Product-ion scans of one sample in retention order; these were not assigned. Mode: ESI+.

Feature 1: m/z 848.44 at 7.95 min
831.445: 100
817.430: 29
848.447: 15
732.345: 7
434.241: 3
548.284: 3
814.414: 3
530.271: 3
816.436: 2
754.328: 2

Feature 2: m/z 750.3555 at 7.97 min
732.346: 100
733.348: 45
714.335: 10
715.325: 8
750.358: 7
70.066: 5
669.313: 4
697.313: 2

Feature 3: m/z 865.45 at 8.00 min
865.452: 100
833.427: 31
847.439: 31
848.445: 22
850.392: 19
834.417: 16
857.401: 14
832.439: 11
850.893: 11
841.387: 10
846.437: 7
857.900: 7
841.889: 5
834.880: 4
848.894: 3
243.169: 3
816.419: 3
849.385: 2
863.464: 2
772.399: 1
815.415: 1
851.399: 1
817.409: 1
832.872: 1
856.894: 1
831.436: 1
801.397: 1
546.268: 1
788.404: 1

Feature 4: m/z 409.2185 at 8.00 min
70.066: 100
394.208: 36
395.220: 34
339.177: 32
396.235: 19
395.723: 15
242.161: 13
353.193: 9
297.155: 9
270.155: 8
327.177: 7
401.203: 7
366.693: 6
380.192: 6
340.181: 6
409.219: 5
356.203: 5
127.098: 5
71.069: 4
171.087: 4
368.241: 4
387.206: 4
112.112: 4
221.128: 4
397.237: 4
233.150: 3
256.177: 3
195.149: 3
337.188: 3
86.097: 3
287.182: 3
367.196: 3
193.133: 2
338.181: 2
72.045: 2
142.086: 2

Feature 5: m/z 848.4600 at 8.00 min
831.446: 100
817.431: 30
848.456: 23
732.345: 7
816.434: 6
434.239: 4
548.282: 4
530.272: 3
814.418: 3
243.170: 2

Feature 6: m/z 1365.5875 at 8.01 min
1365.589: 100
1333.561: 88
1334.563: 54
1347.573: 19
1348.570: 16
732.350: 12
243.171: 8
867.418: 5
691.280: 4
566.244: 3
1170.487: 3
548.230: 3
818.363: 3
1203.523: 3
833.421: 3
711.953: 3
758.006: 2
800.356: 2
112.075: 2
219.979: 2
150.166: 2

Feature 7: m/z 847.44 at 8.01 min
847.437: 100
816.435: 86
831.445: 20
756.402: 9
548.282: 8
830.443: 8
817.430: 8
799.409: 7
781.401: 5
530.271: 5
798.429: 5
243.170: 5
829.409: 4
661.364: 3
732.349: 3
546.268: 3
738.388: 3
754.330: 2
223.155: 2
434.240: 2

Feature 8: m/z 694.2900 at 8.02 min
678.274: 100
678.776: 77
679.277: 38
694.286: 35
685.280: 25
596.744: 24
685.783: 15
612.759: 14
597.244: 13
147.044: 13
686.280: 11
521.163: 10
613.256: 8
204.065: 8
679.779: 7
597.746: 7
182.081: 6
603.750: 6
604.253: 5
129.102: 3
613.760: 3
522.164: 3
604.754: 2
358.099: 2
127.098: 2
167.093: 2

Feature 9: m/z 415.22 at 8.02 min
70.066: 100
394.208: 59
353.193: 56
402.229: 55
410.251: 29
256.176: 19
402.730: 18
297.155: 14
373.700: 11
284.171: 10
341.193: 10
370.219: 8
395.210: 8
382.254: 7
240.158: 6
354.196: 6
171.087: 5
127.098: 5
393.223: 5
337.188: 5
195.149: 4
221.128: 4
411.253: 4
254.155: 4
301.197: 4
86.097: 4
167.154: 3
142.086: 3
393.719: 3
193.134: 3
89.060: 3
133.086: 2
325.199: 2
156.077: 2
58.066: 2
398.215: 2

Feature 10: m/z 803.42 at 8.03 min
803.416: 100
786.395: 4
758.393: 2
520.249: 2
785.395: 2
406.206: 2
502.238: 1
787.384: 1
534.267: 1
420.223: 1
516.257: 1
631.322: 1
159.112: 1
768.364: 1
742.387: 1
659.310: 1
503.252: 1
759.405: 1
728.369: 1
530.272: 1

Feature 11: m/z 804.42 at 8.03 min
804.415: 100
786.396: 5
787.384: 5
406.205: 3
502.240: 3
659.314: 2
520.251: 2
420.224: 2
802.418: 2
534.265: 2
728.369: 2
159.112: 2
631.317: 2
759.392: 2
475.228: 2
516.257: 1
788.377: 1
758.397: 1
517.260: 1
785.406: 1
660.316: 1
127.098: 1
503.245: 1
732.347: 1
550.264: 1
769.366: 1
744.371: 1

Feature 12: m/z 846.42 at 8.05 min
846.422: 100
829.406: 8
816.431: 4
755.332: 4
764.372: 3
830.410: 3
828.403: 3
560.251: 2
754.333: 1
685.312: 1
802.414: 1
812.368: 1
732.350: 1
765.370: 1
446.201: 1
533.267: 1
601.736: 1
384.121: 1
528.254: 1
494.258: 1
394.210: 1
290.889: 1
201.123: 1
217.996: 1
258.867: 1

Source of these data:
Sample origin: Theonella swinhoei
Mass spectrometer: Q Exactive
Preparation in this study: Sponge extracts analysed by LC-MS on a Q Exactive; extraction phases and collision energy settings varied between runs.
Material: sponge tissue
Data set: Theonella swinhoei (white chemotype)
